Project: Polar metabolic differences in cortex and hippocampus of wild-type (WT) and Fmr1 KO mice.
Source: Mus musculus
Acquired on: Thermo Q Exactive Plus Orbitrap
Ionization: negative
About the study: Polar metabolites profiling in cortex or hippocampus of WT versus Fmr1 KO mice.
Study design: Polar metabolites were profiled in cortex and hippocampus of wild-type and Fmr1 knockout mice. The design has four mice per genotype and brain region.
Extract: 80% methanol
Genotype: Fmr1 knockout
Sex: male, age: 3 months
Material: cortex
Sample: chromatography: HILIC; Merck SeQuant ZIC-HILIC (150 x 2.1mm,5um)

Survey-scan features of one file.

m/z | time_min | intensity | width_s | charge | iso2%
155.107 | 9.29 | 3.6e4 | 6 | - | -
206.163 | 9.29 | 3.5e4 | 23 | - | -
476.075 | 9.29 | 2.3e5 | 26 | - | -
280.104 | 9.29 | 1.6e5 | 16 | - | -
440.912 | 9.29 | 5.3e4 | 11 | - | -
107.035 | 9.31 | 2.0e5 | 7 | - | -
109.040 | 9.31 | 1.9e5 | 6 | - | -
103.039 | 9.31 | 1.7e5 | 23 | - | -
111.019 | 9.31 | 9.1e4 | 26 | - | -
127.050 | 9.31 | 8.3e4 | 21 | - | -
83.024 | 9.31 | 7.0e4 | 4 | - | -
163.061 | 9.31 | 5.6e4 | 10 | - | -
185.056 | 9.31 | 5.2e4 | 20 | - | -
82.040 | 9.31 | 4.9e4 | 4 | - | -
153.091 | 9.31 | 4.3e4 | 23 | - | -
108.019 | 9.31 | 4.1e4 | 26 | - | -
533.067 | 9.31 | 3.7e4 | 16 | - | -
198.954 | 9.31 | 3.6e4 | 12 | - | -
461.090 | 9.31 | 3.3e4 | 19 | - | -
248.957 | 9.32 | 8.7e4 | 21 | - | -
190.017 | 9.33 | 1.4e5 | 30 | - | -
278.034 | 9.33 | 1.1e5 | 26 | - | -
172.957 | 9.33 | 6.7e4 | 23 | - | -
458.977 | 9.33 | 5.0e4 | 21 | - | -
445.106 | 9.33 | 4.6e4 | 12 | - | -
339.992 | 9.34 | 1.8e5 | 20 | - | -
360.016 | 9.34 | 1.1e5 | 13 | - | -
671.077 | 9.34 | 4.4e4 | 13 | - | -
295.031 | 9.34 | 4.2e4 | 7 | - | -
303.053 | 9.34 | 3.1e4 | 13 | - | -
101.023 | 9.36 | 3.2e5 | 13 | - | -
382.551 | 9.36 | 6.6e4 | 30 | - | -
74.992 | 9.36 | 5.4e4 | 19 | - | -
515.056 | 9.36 | 5.2e4 | 19 | - | -
154.946 | 9.36 | 5.1e4 | 20 | - | -
113.023 | 9.36 | 5.1e4 | 26 | - | -
177.040 | 9.36 | 4.9e4 | 17 | - | -
189.131 | 9.36 | 4.8e4 | 22 | - | -
201.113 | 9.36 | 3.7e4 | 23 | - | -
294.006 | 9.36 | 3.3e4 | 16 | - | -
